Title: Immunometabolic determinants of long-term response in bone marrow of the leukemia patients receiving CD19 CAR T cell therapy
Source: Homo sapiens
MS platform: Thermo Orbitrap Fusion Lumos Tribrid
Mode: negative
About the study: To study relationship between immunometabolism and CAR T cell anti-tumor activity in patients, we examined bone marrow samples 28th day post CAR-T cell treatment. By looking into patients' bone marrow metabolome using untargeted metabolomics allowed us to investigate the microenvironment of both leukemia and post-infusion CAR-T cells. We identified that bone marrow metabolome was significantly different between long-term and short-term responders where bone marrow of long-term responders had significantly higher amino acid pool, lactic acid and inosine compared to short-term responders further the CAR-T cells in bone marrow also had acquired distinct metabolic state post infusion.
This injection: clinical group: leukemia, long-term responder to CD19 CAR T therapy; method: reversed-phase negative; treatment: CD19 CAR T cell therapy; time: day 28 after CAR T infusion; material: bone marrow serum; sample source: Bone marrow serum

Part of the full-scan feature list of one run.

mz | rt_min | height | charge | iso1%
213.023 | 8.75 | 2.8e5 | - | -
469.244 | 8.75 | 2.2e5 | - | -
333.054 | 8.75 | 2.1e5 | - | -
267.006 | 8.76 | 7.3e5 | - | -
385.169 | 8.76 | 6.6e5 | - | -
294.982 | 8.76 | 5.7e5 | - | -
277.142 | 8.76 | 5.0e5 | - | -
598.291 | 8.76 | 3.9e5 | - | -
230.988 | 8.77 | 6.8e5 | - | -
689.322 | 8.77 | 2.6e5 | - | -
316.987 | 8.78 | 8.6e5 | - | -
190.928 | 8.78 | 3.8e5 | - | -
239.903 | 8.78 | 3.7e5 | - | -
467.196 | 8.78 | 3.6e5 | - | -
227.012 | 8.78 | 2.7e5 | - | -
453.038 | 8.78 | 2.1e5 | - | -
447.135 | 8.79 | 8.8e5 | 1 | 22
465.322 | 8.79 | 8.1e5 | - | -
288.992 | 8.79 | 6.3e5 | - | -
325.202 | 8.79 | 3.4e5 | - | -
180.989 | 8.79 | 2.3e5 | - | -
300.992 | 8.80 | 1.3e6 | - | -
318.983 | 8.80 | 8.4e5 | - | -
533.334 | 8.80 | 8.1e5 | - | -
315.008 | 8.80 | 7.8e5 | - | -
296.979 | 8.80 | 6.4e5 | - | -
219.005 | 8.80 | 5.0e5 | - | -
145.931 | 8.80 | 4.6e5 | - | -
270.981 | 8.80 | 3.8e5 | - | -
286.976 | 8.80 | 3.3e5 | - | -
634.334 | 8.80 | 3.2e5 | - | -
459.260 | 8.81 | 1.0e6 | - | -
267.160 | 8.81 | 9.8e5 | - | -
550.315 | 8.81 | 8.6e5 | - | -
280.985 | 8.81 | 8.3e5 | - | -
317.023 | 8.81 | 5.5e5 | - | -
146.939 | 8.81 | 3.6e5 | - | -
158.979 | 8.81 | 2.9e5 | - | -
502.997 | 8.81 | 2.4e5 | - | -
605.334 | 8.81 | 2.2e5 | - | -
